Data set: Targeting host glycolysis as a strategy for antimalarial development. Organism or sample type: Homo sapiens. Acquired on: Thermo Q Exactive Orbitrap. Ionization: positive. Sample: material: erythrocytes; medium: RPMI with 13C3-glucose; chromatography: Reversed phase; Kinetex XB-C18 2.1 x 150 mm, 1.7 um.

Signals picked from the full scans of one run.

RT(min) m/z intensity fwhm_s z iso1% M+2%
1.93 128.951 2.3e6 6 - - -
1.93 98.513 5.5e5 10 - - -
1.94 79.029 9.9e5 4 - - -
1.95 113.108 2.5e6 7 - - -
1.97 100.015 6.8e5 23 - - -
1.99 79.022 1.1e9 3 - - -
2.01 81.018 5.8e7 10 - - -
2.01 81.521 5.8e5 65 - - -
2.02 79.022 9.1e8 6 - - -
2.02 114.092 2.5e6 8 - - -
2.02 274.092 9.5e5 16 1 13 -
2.03 113.964 2.8e6 3 - - -
2.03 116.972 7.7e5 69 - - -
2.05 79.019 6.6e6 4 - - -
2.05 113.964 2.6e6 3 - - -
2.09 98.513 5.1e5 6 - - -
2.10 113.964 2.7e6 3 1 3 -
2.10 113.108 2.4e6 6 - - -
2.11 279.159 3.2e6 6 1 17 -
2.11 125.961 4.8e5 60 - - -
2.11 205.086 4.6e5 6 - - -
2.12 301.141 4.0e5 5 - - -
2.13 79.022 7.2e8 6 - - -
2.14 81.026 1.9e6 6 - - -
2.14 100.015 4.7e5 8 - - -
2.16 79.022 8.0e8 4 - - -
2.18 158.961 4.6e6 20 - - -
2.18 130.050 2.4e6 13 - - -
2.24 79.022 6.9e8 8 - - -
2.24 114.092 2.5e6 14 - - -
2.28 74.061 9.0e6 46 - - -
2.28 107.951 6.0e5 68 - - -
2.29 158.961 5.3e6 7 - - -
2.29 113.964 2.8e6 46 - - -
2.29 159.969 7.7e5 55 - - -
2.32 81.018 2.8e7 9 - - -
2.32 80.021 4.7e6 3 - - -
2.32 161.970 5.9e5 61 - - -
2.32 137.046 4.3e5 63 - - -
2.33 79.019 4.5e6 10 - - -
2.33 130.967 1.7e6 68 - - -
2.33 148.977 1.4e6 69 - - -
2.34 70.014 1.1e6 55 - - -
2.37 79.022 5.3e8 4 - - -
2.37 141.959 1.7e6 66 - - -
2.37 135.945 8.4e5 58 - - -
2.39 98.513 6.0e5 16 - - -
2.40 307.083 4.9e6 15 2 25 -
2.41 74.061 9.4e6 16 - - -
2.46 81.018 2.0e7 3 - - -
2.48 79.022 4.6e8 6 - - -
2.51 90.527 1.6e6 65 - - -
2.51 102.034 6.3e5 44 - - -
2.52 79.022 4.5e8 11 - - -
2.53 81.018 2.2e7 12 - - -
2.53 115.964 8.6e5 70 - - -
2.53 139.988 7.9e5 70 - - -
2.53 169.977 6.1e5 71 - - -
2.58 184.986 1.1e6 67 - - -
2.58 143.959 5.5e5 64 - - -
2.64 74.061 8.8e6 6 - - -
2.64 131.974 6.2e5 73 - - -
2.65 111.021 7.2e5 51 - - -
2.65 171.993 7.1e5 64 - - -
2.65 182.985 6.8e5 66 - - -
2.65 154.990 6.7e5 61 - - -
2.65 199.988 6.1e5 55 - - -
2.68 74.061 9.2e6 3 - - -
2.72 81.018 1.6e7 6 - - -
2.72 74.061 9.5e6 5 - - -
2.72 100.511 6.6e5 62 - - -
2.72 186.981 4.3e5 61 - - -
2.73 210.933 4.8e5 22 - - -
2.74 79.022 3.2e8 5 - - -
2.75 238.928 5.3e5 21 - - -
2.78 167.090 4.5e5 24 - - -
2.79 100.076 9.9e6 66 - - -
2.81 74.061 8.8e6 4 - - -
2.86 79.022 2.6e8 3 - - -
2.87 74.061 1.0e7 3 - - -
2.88 81.018 1.2e7 5 - - -
2.89 79.022 2.7e8 4 - - -
2.99 79.022 2.7e8 3 - - -
